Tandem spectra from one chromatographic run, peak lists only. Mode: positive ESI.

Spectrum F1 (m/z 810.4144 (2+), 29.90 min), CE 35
665.795 13
666.402 11
680.072 76
680.988 18
722.598 21
727.669 7
736.343 96
737.027 100
737.985 7
788.073 30
789.061 6
793.166 9
793.998 7
801.764 23
994.446 6
1065.458 15
1066.452 6
1164.461 30
1165.487 18
1166.448 7
1221.533 15
1222.595 8

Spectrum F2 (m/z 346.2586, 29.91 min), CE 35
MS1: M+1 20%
155.157 20
173.041 100
195.111 3
212.985 43
275.221 39
293.109 58
310.378 16
311.065 48

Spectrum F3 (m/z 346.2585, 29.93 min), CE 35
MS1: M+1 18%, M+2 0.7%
155.078 19
172.946 88
195.187 6
212.897 100
235.174 4
257.253 3
275.211 53
293.093 85
310.904 80
328.183 4

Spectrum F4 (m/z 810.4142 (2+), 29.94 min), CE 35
665.860 6
666.533 9
680.070 53
681.162 9
722.575 11
723.515 4
727.705 4
736.623 100
737.519 20
788.058 15
789.184 4
793.583 6
801.818 13
802.510 3
994.378 4
1065.434 11
1066.477 4
1164.456 20
1165.584 12
1166.515 4
1221.461 7
1222.519 6

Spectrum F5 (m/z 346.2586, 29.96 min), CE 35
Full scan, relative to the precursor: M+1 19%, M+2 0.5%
155.149 13
172.941 63
195.137 8
212.988 100
235.183 4
257.224 4
275.229 50
293.087 85
309.833 7
311.138 55

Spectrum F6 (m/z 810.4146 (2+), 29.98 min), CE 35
666.059 21
680.067 91
681.074 19
722.598 24
727.792 5
736.403 100
737.039 81
737.983 9
788.079 25
788.998 6
792.945 5
793.602 10
801.305 7
801.985 22
994.471 7
1065.353 14
1066.464 7
1164.466 29
1165.461 19
1166.491 5
1221.555 13
1222.611 11

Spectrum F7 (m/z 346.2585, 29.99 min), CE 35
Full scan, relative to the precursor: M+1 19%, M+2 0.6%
155.069 17
173.016 71
195.081 8
212.982 100
257.145 4
275.233 51
293.070 86
310.353 12
310.967 68

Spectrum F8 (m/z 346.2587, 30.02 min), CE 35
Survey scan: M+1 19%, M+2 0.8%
155.163 14
173.035 65
195.078 6
212.891 100
235.250 3
275.195 50
293.062 73
309.714 4
310.328 7
310.999 53

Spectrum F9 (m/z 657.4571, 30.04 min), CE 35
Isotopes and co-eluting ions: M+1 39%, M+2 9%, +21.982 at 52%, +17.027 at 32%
195.128 23
249.302 9
270.302 13
315.206 8
431.089 7
448.367 13
450.155 12
465.911 22
482.075 100
501.322 12
539.731 14
548.729 13
572.109 11
581.221 18
596.943 9
604.334 7
621.179 7
625.300 7
629.127 19
638.837 12
639.454 20
640.246 7

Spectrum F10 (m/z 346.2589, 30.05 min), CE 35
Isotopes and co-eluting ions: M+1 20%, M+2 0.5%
155.096 18
173.039 81
195.183 7
212.877 100
257.231 4
275.187 56
293.058 83
309.667 5
310.283 8
311.014 65

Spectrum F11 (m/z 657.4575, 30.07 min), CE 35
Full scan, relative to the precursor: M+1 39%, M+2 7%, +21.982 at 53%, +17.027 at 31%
219.989 7
270.117 22
375.196 10
435.493 10
448.305 14
466.313 90
469.274 8
481.919 100
484.570 16
503.461 15
511.202 10
513.378 10
533.143 29
537.175 14
543.378 7
548.051 21
582.879 33
623.159 9
623.991 31
624.662 24
639.170 87
640.062 27

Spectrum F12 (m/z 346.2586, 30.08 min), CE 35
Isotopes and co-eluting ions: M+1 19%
155.138 19
173.128 77
195.086 6
212.879 100
235.236 3
257.208 3
275.193 53
293.061 83
310.078 11
310.971 64
328.271 4

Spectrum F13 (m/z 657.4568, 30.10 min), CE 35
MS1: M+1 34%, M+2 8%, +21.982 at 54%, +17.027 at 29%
194.844 11
209.204 9
270.157 9
277.084 6
303.066 7
381.226 10
436.171 8
437.217 14
466.134 75
482.029 59
515.310 6
523.166 10
539.713 6
549.178 10
565.262 11
584.124 5
599.614 5
613.151 13
621.301 20
624.471 16
633.771 7
639.209 100

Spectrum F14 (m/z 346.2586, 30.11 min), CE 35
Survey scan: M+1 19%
155.104 21
172.961 99
195.132 7
212.877 100
275.205 52
293.092 82
310.094 10
310.959 69
328.150 4

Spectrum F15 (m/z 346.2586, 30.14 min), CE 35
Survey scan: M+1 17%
155.103 24
172.939 100
195.131 6
212.987 76
257.182 3
275.216 52
293.104 79
310.216 9
311.014 61
328.222 3

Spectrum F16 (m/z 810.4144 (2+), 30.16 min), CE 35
666.048 12
667.102 3
679.748 26
680.530 28
722.647 12
723.658 4
727.717 4
736.586 100
737.566 16
787.833 9
788.566 8
793.411 4
801.768 12
994.378 4
1065.448 8
1066.490 4
1164.444 19
1165.522 11
1166.538 4
1221.476 7
1222.426 6

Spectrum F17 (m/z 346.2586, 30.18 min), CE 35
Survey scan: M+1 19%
155.189 23
173.010 100
195.129 6
212.907 81
252.986 3
275.208 48
293.075 74
309.737 8
310.385 7
311.003 63
327.143 6
328.209 6

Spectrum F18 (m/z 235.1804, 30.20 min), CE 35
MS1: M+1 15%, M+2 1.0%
86.091 100
87.067 56
151.036 4
166.078 35

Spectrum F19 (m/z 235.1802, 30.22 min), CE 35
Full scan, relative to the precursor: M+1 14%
86.080 100
87.076 6

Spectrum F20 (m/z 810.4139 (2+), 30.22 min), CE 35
308.238 4
666.137 20
680.074 72
681.074 16
722.627 17
723.619 6
727.893 5
736.410 100
737.031 83
738.042 11
788.039 27
793.563 10
801.777 42
802.492 8
994.366 6
1065.445 12
1066.422 9
1164.556 28
1165.542 19
1166.464 6
1221.509 13
1222.507 7

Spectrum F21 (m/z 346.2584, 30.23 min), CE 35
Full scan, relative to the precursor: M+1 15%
155.078 22
172.898 100
195.064 10
213.052 42
253.043 4
257.169 4
275.219 49
293.182 61
311.073 36
328.118 15

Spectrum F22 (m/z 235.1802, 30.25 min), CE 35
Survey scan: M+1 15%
86.041 100
87.080 5

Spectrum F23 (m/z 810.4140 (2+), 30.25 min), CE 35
665.807 8
666.557 11
679.900 41
680.565 43
681.564 8
722.654 20
723.594 5
736.354 94
737.154 100
787.870 13
788.568 16
793.177 8
793.994 5
801.977 47
994.517 6
1065.455 10
1066.423 8
1164.439 28
1165.504 18
1166.468 8
1221.530 11
1222.500 8

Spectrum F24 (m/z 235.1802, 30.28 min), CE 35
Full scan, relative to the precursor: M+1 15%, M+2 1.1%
86.066 100
87.104 6

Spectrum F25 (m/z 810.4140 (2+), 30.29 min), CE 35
665.998 12
680.073 50
681.030 11
722.708 13
727.655 3
736.615 100
737.524 23
788.070 16
789.153 4
792.801 3
793.716 6
801.412 6
802.025 29
994.385 4
995.459 3
1065.432 9
1066.446 4
1164.471 18
1165.483 12
1166.528 5
1221.498 7
1222.615 5

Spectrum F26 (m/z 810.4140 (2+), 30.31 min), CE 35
308.190 5
666.057 21
680.071 88
681.084 16
722.380 13
723.107 14
727.661 6
736.389 100
737.063 96
738.026 7
787.917 16
788.687 15
793.582 10
801.739 17
994.353 7
1065.396 13
1066.400 9
1164.469 33
1165.515 19
1166.579 10
1221.409 11
1222.556 9

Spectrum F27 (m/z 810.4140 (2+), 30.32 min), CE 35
666.081 25
667.032 6
680.086 96
681.169 20
722.659 23
723.576 6
736.304 100
736.933 90
737.619 34
787.849 18
788.507 24
793.187 11
794.131 7
801.978 57
994.438 8
1065.475 15
1066.453 8
1164.486 36
1165.480 23
1166.468 10
1221.586 13
1222.520 10

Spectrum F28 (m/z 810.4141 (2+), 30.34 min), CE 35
666.075 13
666.983 3
679.815 27
680.535 30
722.360 6
723.146 8
727.981 4
736.568 100
737.550 16
788.143 13
789.118 3
793.161 6
801.735 13
994.522 3
1065.441 8
1066.470 6
1164.458 20
1165.459 13
1166.496 4
1221.589 9
1222.583 5

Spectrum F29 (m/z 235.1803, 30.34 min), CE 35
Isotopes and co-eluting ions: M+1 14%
86.051 100
87.063 6

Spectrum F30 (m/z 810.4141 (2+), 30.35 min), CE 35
665.872 7
666.601 7
680.191 52
681.520 4
722.658 13
727.784 3
736.616 100
737.629 19
788.146 17
793.333 7
801.852 26
802.644 5
994.397 4
1065.387 8
1066.402 3
1164.379 16
1165.510 12
1166.586 5
1221.532 4
1222.553 4

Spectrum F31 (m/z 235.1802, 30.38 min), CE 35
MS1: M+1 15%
86.079 100
87.073 6
166.049 3

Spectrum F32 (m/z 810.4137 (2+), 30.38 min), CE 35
308.212 5
666.093 21
679.826 41
680.517 51
681.561 4
722.671 19
723.773 6
736.355 100
737.059 86
737.990 12
788.111 26
789.102 6
793.652 10
801.837 48
802.565 7
994.359 6
1065.355 14
1066.404 7
1164.448 31
1165.562 18
1221.496 12
1222.602 10

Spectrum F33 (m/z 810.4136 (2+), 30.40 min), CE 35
666.202 13
667.064 3
679.853 31
680.565 26
722.321 7
723.176 9
727.788 4
736.582 100
737.597 18
788.071 15
789.035 3
793.206 5
794.423 3
801.847 15
994.471 4
1065.467 9
1066.524 4
1164.488 20
1165.478 11
1166.586 5
1221.593 7
1222.579 4

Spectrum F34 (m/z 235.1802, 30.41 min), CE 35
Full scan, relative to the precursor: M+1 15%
86.055 100
87.073 6
166.190 3

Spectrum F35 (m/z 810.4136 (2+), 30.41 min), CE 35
308.224 6
666.104 19
680.104 87
681.084 23
722.314 11
723.139 18
727.807 5
736.375 100
737.072 100
738.104 9
788.160 31
793.614 11
801.428 7
802.033 48
994.453 9
1065.424 14
1066.445 9
1164.440 35
1165.499 21
1166.501 6
1221.532 13
1222.524 10

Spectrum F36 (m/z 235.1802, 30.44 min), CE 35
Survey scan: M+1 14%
86.026 100
87.115 6

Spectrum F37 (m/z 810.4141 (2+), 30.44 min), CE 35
666.098 12
667.004 4
680.058 47
681.074 14
722.656 14
727.815 4
736.574 100
737.517 23
787.837 13
788.584 11
793.151 5
794.034 4
801.795 25
802.547 5
994.269 4
1065.538 8
1066.642 5
1164.521 17
1165.441 12
1166.496 5
1221.446 7
1222.480 6

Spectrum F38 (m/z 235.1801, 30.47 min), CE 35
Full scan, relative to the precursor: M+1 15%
86.057 100
87.134 6

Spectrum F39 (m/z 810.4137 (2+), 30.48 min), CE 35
666.169 14
667.114 3
680.076 52
681.108 12
722.663 11
723.476 4
736.602 100
737.539 23
788.126 16
789.186 3
793.188 6
794.090 4
801.783 26
802.563 6
994.390 4
1065.389 8
1066.416 4
1164.465 20
1165.504 12
1166.454 5
1221.486 8
1222.520 6

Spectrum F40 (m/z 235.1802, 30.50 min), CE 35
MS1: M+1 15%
86.034 100
87.144 6
166.066 4

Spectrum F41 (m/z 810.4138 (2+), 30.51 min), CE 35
666.064 19
679.799 44
680.502 45
681.633 5
722.357 11
723.217 12
727.733 7
736.297 83
737.043 100
737.968 6
788.111 26
793.645 10
801.441 11
802.048 35
994.328 7
1065.376 13
1066.435 10
1164.449 31
1165.526 17
1166.521 7
1221.518 11
1222.511 10

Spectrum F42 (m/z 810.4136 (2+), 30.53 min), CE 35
665.896 13
666.574 13
680.093 81
681.087 13
722.631 20
723.570 4
727.763 6
736.367 100
737.135 88
788.070 24
788.985 6
793.163 11
794.117 6
801.964 15
994.412 6
1065.465 12
1066.497 6
1164.473 31
1165.529 16
1166.533 7
1221.494 13
1222.499 9

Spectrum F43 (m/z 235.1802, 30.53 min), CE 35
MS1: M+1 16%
86.037 100
87.127 6
166.035 3

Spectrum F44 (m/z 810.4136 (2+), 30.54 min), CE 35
666.140 12
667.153 4
680.083 48
681.107 13
722.650 13
723.622 3
736.591 100
737.531 23
788.076 16
788.980 5
793.514 5
801.780 22
802.572 6
994.436 4
1065.451 9
1066.522 5
1164.477 20
1165.499 10
1166.546 4
1221.471 7
1222.498 5

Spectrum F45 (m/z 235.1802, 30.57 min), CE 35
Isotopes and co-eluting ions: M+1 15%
86.047 100
87.092 5

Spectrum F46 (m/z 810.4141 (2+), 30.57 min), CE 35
666.074 11
666.999 4
679.806 23
680.519 30
681.417 4
722.700 12
723.640 4
736.627 100
737.570 21
787.788 9
788.533 12
794.068 4
801.373 4
802.084 28
994.391 3
1065.461 8
1066.441 5
1164.474 17
1165.526 11
1166.571 4
1221.467 7
1222.540 5

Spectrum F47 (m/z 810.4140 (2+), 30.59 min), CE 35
666.108 13
679.868 28
680.529 26
681.522 3
722.422 7
723.078 7
727.752 5
736.574 100
737.580 15
787.841 8
788.512 8
793.175 6
801.418 4
802.129 9
994.444 4
1065.401 7
1066.471 4
1164.459 18
1165.553 11
1166.473 3
1221.426 7
1222.549 6

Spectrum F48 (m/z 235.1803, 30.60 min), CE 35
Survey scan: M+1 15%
86.070 100
87.155 5
166.162 4

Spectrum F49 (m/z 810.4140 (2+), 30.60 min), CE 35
666.096 12
679.850 26
680.520 31
681.598 4
722.441 9
723.233 9
736.625 100
737.504 15
738.188 5
787.845 11
788.545 9
793.114 6
794.011 4
801.350 4
801.974 25
994.361 4
1065.453 8
1164.469 19
1165.545 13
1166.574 3
1221.539 7
1222.608 6

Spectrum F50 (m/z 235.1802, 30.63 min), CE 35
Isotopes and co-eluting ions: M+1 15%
86.047 100
87.052 6

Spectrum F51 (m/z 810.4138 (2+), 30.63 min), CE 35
665.870 6
666.484 8
679.838 25
680.472 28
681.545 5
722.332 5
723.023 8
736.641 100
737.572 17
788.070 14
788.968 4
793.587 4
801.993 25
994.327 4
1065.354 7
1066.319 4
1164.422 16
1165.538 11
1221.490 8
1222.559 4

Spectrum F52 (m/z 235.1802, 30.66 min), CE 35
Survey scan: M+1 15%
86.062 100
87.148 6

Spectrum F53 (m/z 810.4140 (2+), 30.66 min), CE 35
666.130 11
679.859 27
680.578 27
722.661 10
723.693 3
727.953 4
736.606 100
737.629 18
788.185 15
789.134 4
793.118 4
801.816 22
802.504 6
994.408 3
1065.461 7
1066.516 4
1164.495 16
1165.511 11
1166.553 3
1221.546 6
1222.542 5

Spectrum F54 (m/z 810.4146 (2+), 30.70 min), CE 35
666.107 13
680.031 55
680.921 9
681.585 6
722.638 14
723.623 4
736.595 100
737.415 16
738.067 8
788.091 16
789.042 5
793.168 7
794.063 4
801.778 25
802.573 6
994.298 4
1065.414 8
1066.386 4
1164.464 20
1165.558 12
1221.489 7
1222.551 6

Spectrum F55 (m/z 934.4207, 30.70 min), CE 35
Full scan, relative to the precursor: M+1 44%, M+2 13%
616.250 4
634.349 5
802.260 3
872.126 3
889.315 4
899.427 18
900.289 26
916.400 69
917.289 100

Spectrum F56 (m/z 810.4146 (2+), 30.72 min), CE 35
308.202 4
666.074 23
667.035 6
680.042 78
681.071 18
722.337 13
723.101 16
728.521 4
736.361 100
737.128 97
788.118 25
793.362 7
794.061 7
801.851 20
994.398 7
1065.400 15
1066.475 8
1164.485 28
1165.474 18
1166.487 7
1221.515 12
1222.503 9

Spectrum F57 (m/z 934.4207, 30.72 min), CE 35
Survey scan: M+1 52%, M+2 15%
634.231 3
898.776 4
899.560 12
900.361 17
901.322 4
916.357 45
917.265 100
918.296 18

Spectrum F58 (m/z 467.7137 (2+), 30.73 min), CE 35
262.112 15
388.188 13
396.942 8
402.428 5
410.538 7
436.598 8
437.311 5
445.348 68
450.544 100
451.295 30
453.883 35
458.663 17
459.334 38
530.096 8
655.128 6
656.184 5
673.092 17
788.160 6
818.163 9
819.220 5
835.132 14
836.206 6

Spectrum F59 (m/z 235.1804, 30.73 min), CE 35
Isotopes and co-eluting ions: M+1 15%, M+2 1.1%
86.054 100
87.040 45
151.042 3
166.076 29

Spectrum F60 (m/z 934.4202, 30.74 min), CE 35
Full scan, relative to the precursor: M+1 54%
634.302 3
899.401 13
900.204 20
901.309 7
906.275 3
916.423 52
917.303 100
918.245 22

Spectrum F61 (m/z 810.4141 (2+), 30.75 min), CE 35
666.087 15
680.032 51
681.029 12
722.597 15
723.645 4
727.706 4
736.583 100
737.519 21
788.063 17
788.976 4
793.078 6
793.911 3
801.785 12
994.384 5
1065.440 8
1066.471 5
1164.421 17
1165.491 12
1166.521 4
1221.508 7
1222.556 5

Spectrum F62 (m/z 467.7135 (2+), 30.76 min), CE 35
262.110 14
388.301 12
396.901 6
410.780 10
436.959 10
445.382 73
450.541 100
451.297 30
453.848 34
458.664 17
459.292 38
530.182 7
547.216 5
655.231 6
656.158 6
673.134 13
674.146 6
787.221 6
788.238 7
817.990 8
835.129 18
836.118 7

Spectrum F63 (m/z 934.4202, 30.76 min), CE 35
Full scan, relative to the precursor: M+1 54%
547.128 4
616.313 4
617.264 4
634.289 10
733.333 4
802.271 5
803.286 4
820.235 4
872.250 4
889.243 4
890.396 5
898.650 5
899.471 14
900.289 23
901.266 9
906.259 4
916.460 62
917.309 100
918.261 37

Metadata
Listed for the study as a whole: Jatropha curcas, blank sample
Acquired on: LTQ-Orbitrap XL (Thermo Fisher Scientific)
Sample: tissue: fruit; organism: Jatropha curcas; dev stage: stage 2
Data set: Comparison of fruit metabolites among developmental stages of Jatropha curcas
